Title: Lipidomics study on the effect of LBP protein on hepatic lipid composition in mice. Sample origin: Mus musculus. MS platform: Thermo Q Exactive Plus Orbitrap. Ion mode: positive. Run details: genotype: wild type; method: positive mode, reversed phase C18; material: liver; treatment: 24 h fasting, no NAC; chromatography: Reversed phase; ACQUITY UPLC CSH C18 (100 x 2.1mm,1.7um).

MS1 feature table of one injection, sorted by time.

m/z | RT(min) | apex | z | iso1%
239.2244 | 0.90 | 6.6e5 | - | -
291.0692 | 0.95 | 6.3e6 | 1 | 10
268.1034 | 0.95 | 5.1e6 | 1 | 11
427.1077 | 0.95 | 2.2e6 | - | -
250.0930 | 0.95 | 2.0e6 | 1 | 10
559.1497 | 0.95 | 1.4e6 | - | -
210.1333 | 0.95 | 1.0e6 | - | -
250.1280 | 0.95 | 7.0e5 | - | -
307.0432 | 0.97 | 7.3e6 | 1 | 11
295.0655 | 0.97 | 2.9e6 | - | -
244.0788 | 0.97 | 1.2e6 | - | -
282.1190 | 0.97 | 9.7e5 | - | -
237.1803 | 0.97 | 8.6e5 | - | -
230.0954 | 0.97 | 6.6e5 | - | -
269.0874 | 0.97 | 5.5e5 | - | -
311.2684 | 0.99 | 2.8e6 | 1 | 19
533.3246 | 0.99 | 2.1e6 | 1 | 29
255.2062 | 0.99 | 1.7e6 | 1 | 14
217.1543 | 0.99 | 1.3e6 | 1 | 10
264.1436 | 0.99 | 1.3e6 | 1 | 10
257.1466 | 0.99 | 9.8e5 | - | -
232.1158 | 0.99 | 9.5e5 | - | -
240.0532 | 0.99 | 9.4e5 | - | -
279.2268 | 0.99 | 8.1e5 | - | -
289.1615 | 0.99 | 7.8e5 | - | -
246.1695 | 0.99 | 7.4e5 | - | -
221.1855 | 0.99 | 5.9e5 | - | -
480.2771 | 0.99 | 5.6e5 | 1 | 29
430.3672 | 1.01 | 2.5e6 | 1 | 28
213.1594 | 1.01 | 2.0e6 | 1 | 12
347.2297 | 1.01 | 1.3e6 | - | -
303.1771 | 1.01 | 1.2e6 | - | -
246.1332 | 1.01 | 1.0e6 | 1 | 10
460.3777 | 1.01 | 1.0e6 | 1 | 29
347.2033 | 1.01 | 9.6e5 | - | -
361.2188 | 1.01 | 8.9e5 | - | -
325.2477 | 1.01 | 8.7e5 | - | -
462.3936 | 1.01 | 7.4e5 | 1 | 33
458.3621 | 1.01 | 6.8e5 | 1 | 35
386.2041 | 1.01 | 6.6e5 | - | -
409.1832 | 1.01 | 6.4e5 | 1 | 15
333.1876 | 1.01 | 6.3e5 | - | -
204.1381 | 1.01 | 6.2e5 | - | -
428.3514 | 1.01 | 5.9e5 | 1 | 36
281.1952 | 1.01 | 5.7e5 | - | -
234.2059 | 1.01 | 5.4e5 | - | -
321.1302 | 1.01 | 5.3e5 | - | -
306.2631 | 1.04 | 2.6e6 | 1 | 18
432.3831 | 1.04 | 1.5e6 | 1 | 27
317.1927 | 1.04 | 9.5e5 | - | -
319.1509 | 1.04 | 9.4e5 | - | -
284.2189 | 1.04 | 7.7e5 | - | -
210.0498 | 1.04 | 7.2e5 | - | -
363.1771 | 1.04 | 7.1e5 | 1 | 12
268.1928 | 1.04 | 6.8e5 | - | -
205.0967 | 1.04 | 6.1e5 | - | -
328.2452 | 1.04 | 6.0e5 | - | -
356.2635 | 1.04 | 5.4e5 | - | -
312.1675 | 1.04 | 5.4e5 | - | -
262.2371 | 1.06 | 9.2e6 | 1 | 15
269.2007 | 1.06 | 2.4e6 | 1 | 21
363.2034 | 1.06 | 1.6e6 | 1 | 23
402.1780 | 1.06 | 1.2e6 | 1 | 19
333.1664 | 1.06 | 9.3e5 | - | -
377.1929 | 1.06 | 8.6e5 | - | -
305.1353 | 1.06 | 7.5e5 | - | -
212.9572 | 1.06 | 7.1e5 | - | -
446.3987 | 1.08 | 3.0e6 | 1 | 30
444.3827 | 1.08 | 2.6e6 | 1 | 33
216.1954 | 1.08 | 8.9e5 | - | -
312.2502 | 1.08 | 8.1e5 | - | -
368.2301 | 1.08 | 7.6e5 | - | -
403.2922 | 1.08 | 6.3e5 | - | -
442.3669 | 1.08 | 6.2e5 | 1 | 32
226.0236 | 1.08 | 6.1e5 | - | -
300.1927 | 1.08 | 5.4e5 | - | -
448.4148 | 1.08 | 5.3e5 | - | -
334.2942 | 1.10 | 3.2e6 | - | -
328.2236 | 1.10 | 9.0e5 | - | -
347.1821 | 1.10 | 6.5e5 | - | -
391.2084 | 1.10 | 6.0e5 | - | -
895.7120 | 1.10 | 5.7e5 | - | -
419.2660 | 1.12 | 2.9e6 | - | -
230.2110 | 1.12 | 7.8e5 | - | -
266.1511 | 1.12 | 7.5e5 | - | -
226.1796 | 1.12 | 6.4e5 | - | -
265.1111 | 1.14 | 3.2e6 | - | -
376.2581 | 1.14 | 1.8e6 | - | -
679.3155 | 1.14 | 1.4e6 | - | -
534.3046 | 1.14 | 9.5e5 | - | -
570.2451 | 1.14 | 9.1e5 | - | -
202.2162 | 1.14 | 7.0e5 | - | -
476.2637 | 1.14 | 5.2e5 | - | -
227.1539 | 1.16 | 1.3e7 | 1 | 19
488.2997 | 1.16 | 8.5e6 | 1 | 33
477.3791 | 1.16 | 7.7e6 | 1 | 32
537.2586 | 1.16 | 2.5e6 | 1 | 40
463.3628 | 1.16 | 2.2e6 | 1 | 27
518.3103 | 1.16 | 1.6e6 | - | -
546.3051 | 1.16 | 1.5e6 | - | -
612.3320 | 1.16 | 1.5e6 | - | -
414.2144 | 1.16 | 1.2e6 | - | -
381.3104 | 1.16 | 1.0e6 | - | -
417.1630 | 1.16 | 1.0e6 | - | -
501.1118 | 1.16 | 9.6e5 | - | -
372.2501 | 1.16 | 7.4e5 | - | -
530.2739 | 1.16 | 7.2e5 | - | -
421.3163 | 1.16 | 6.0e5 | - | -
378.3204 | 1.16 | 5.3e5 | - | -
641.3578 | 1.18 | 2.9e6 | 1 | 40
211.1225 | 1.18 | 2.5e6 | - | -
393.2851 | 1.18 | 2.2e6 | - | -
473.2639 | 1.18 | 1.6e6 | 1 | 40
444.3077 | 1.18 | 1.6e6 | - | -
428.2179 | 1.18 | 1.2e6 | - | -
228.1954 | 1.18 | 7.5e5 | - | -
241.1330 | 1.18 | 7.3e5 | - | -
260.2578 | 1.18 | 5.2e5 | - | -
437.1924 | 1.20 | 7.2e6 | 1 | 28
400.2813 | 1.20 | 6.2e6 | 1 | 26
281.1376 | 1.20 | 4.6e6 | 1 | 18
459.2478 | 1.20 | 3.9e6 | - | -
327.0069 | 1.20 | 3.1e6 | - | -
384.3074 | 1.20 | 2.4e6 | - | -
499.1144 | 1.20 | 2.0e6 | - | -
329.0047 | 1.20 | 2.0e6 | - | -
397.2001 | 1.20 | 1.2e6 | - | -
846.4399 | 1.20 | 9.6e5 | - | -
426.3199 | 1.20 | 6.8e5 | - | -
350.2083 | 1.20 | 5.8e5 | - | -
274.2596 | 1.22 | 2.5e6 | - | -
474.2844 | 1.22 | 2.5e6 | - | -
441.1900 | 1.22 | 2.3e6 | 1 | 20
688.4773 | 1.22 | 1.6e6 | - | -
295.1170 | 1.22 | 1.3e6 | - | -
591.0865 | 1.22 | 7.9e5 | - | -
458.2165 | 1.24 | 4.2e6 | 1 | 30
406.3519 | 1.24 | 3.5e6 | 1 | 27
301.2243 | 1.24 | 9.2e5 | - | -
244.2631 | 1.26 | 7.9e5 | - | -
560.3340 | 1.26 | 5.7e5 | - | -
356.2550 | 1.28 | 5.1e6 | 1 | 21
340.2815 | 1.28 | 2.5e6 | - | -
593.4819 | 1.28 | 1.6e6 | - | -
301.2279 | 1.28 | 1.2e6 | - | -
555.5260 | 1.28 | 1.1e6 | - | -
644.4513 | 1.28 | 9.9e5 | - | -
689.4808 | 1.28 | 5.7e5 | - | -
230.2474 | 1.30 | 6.2e6 | 1 | 18
479.1459 | 1.30 | 2.4e6 | 1 | 37
214.2525 | 1.30 | 1.3e6 | - | -
679.3153 | 1.30 | 5.3e5 | - | -
486.2478 | 1.32 | 2.4e6 | 1 | 32
286.3095 | 1.32 | 1.9e6 | - | -
476.3325 | 1.32 | 6.8e5 | - | -
316.2841 | 1.32 | 6.7e5 | - | -
288.2891 | 1.34 | 1.5e6 | - | -
296.2940 | 1.34 | 1.0e6 | - | -
471.1326 | 1.34 | 6.6e5 | - | -
663.4522 | 1.34 | 6.4e5 | - | -
299.1572 | 1.34 | 6.2e5 | - | -
304.2991 | 1.36 | 2.3e6 | 1 | 30
256.2629 | 1.36 | 2.3e6 | - | -
414.3721 | 1.36 | 1.3e6 | - | -
433.1763 | 1.36 | 6.7e5 | - | -
361.2726 | 1.38 | 4.4e6 | 1 | 25
475.3288 | 1.38 | 2.5e6 | - | -
437.3730 | 1.38 | 1.8e6 | 1 | 43
478.2347 | 1.38 | 1.0e6 | - | -
436.2504 | 1.38 | 7.1e5 | - | -
334.2133 | 1.38 | 6.9e5 | - | -
254.2472 | 1.38 | 6.3e5 | - | -
332.1976 | 1.38 | 6.0e5 | - | -
331.2404 | 1.38 | 5.4e5 | - | -
621.3031 | 1.40 | 3.7e6 | 1 | 35
353.9848 | 1.40 | 3.2e6 | - | -
272.2578 | 1.40 | 3.1e6 | 1 | 22
428.3876 | 1.40 | 2.2e6 | 1 | 26
355.9801 | 1.40 | 2.0e6 | - | -
384.2864 | 1.40 | 1.9e6 | - | -
288.0124 | 1.40 | 1.7e6 | - | -
603.2927 | 1.40 | 1.6e6 | - | -
428.3127 | 1.40 | 1.6e6 | - | -
434.3831 | 1.40 | 1.4e6 | 1 | 31
638.3290 | 1.40 | 1.4e6 | 1 | 27
290.2830 | 1.40 | 1.2e6 | - | -
290.0082 | 1.40 | 8.2e5 | - | -
432.3821 | 1.40 | 8.1e5 | - | -
604.2768 | 1.40 | 7.6e5 | 1 | 50
354.9929 | 1.40 | 7.4e5 | - | -
400.0501 | 1.40 | 7.1e5 | - | -
294.2421 | 1.40 | 7.1e5 | - | -
895.7115 | 1.40 | 6.2e5 | - | -
268.1928 | 1.40 | 6.2e5 | - | -
390.3567 | 1.42 | 1.2e7 | 1 | 23
556.2787 | 1.42 | 8.3e6 | 1 | 28
524.2760 | 1.42 | 3.4e6 | 1 | 36
540.3049 | 1.42 | 2.6e6 | 1 | 24
492.3073 | 1.42 | 2.6e6 | 1 | 37
580.2781 | 1.42 | 1.3e6 | - | -
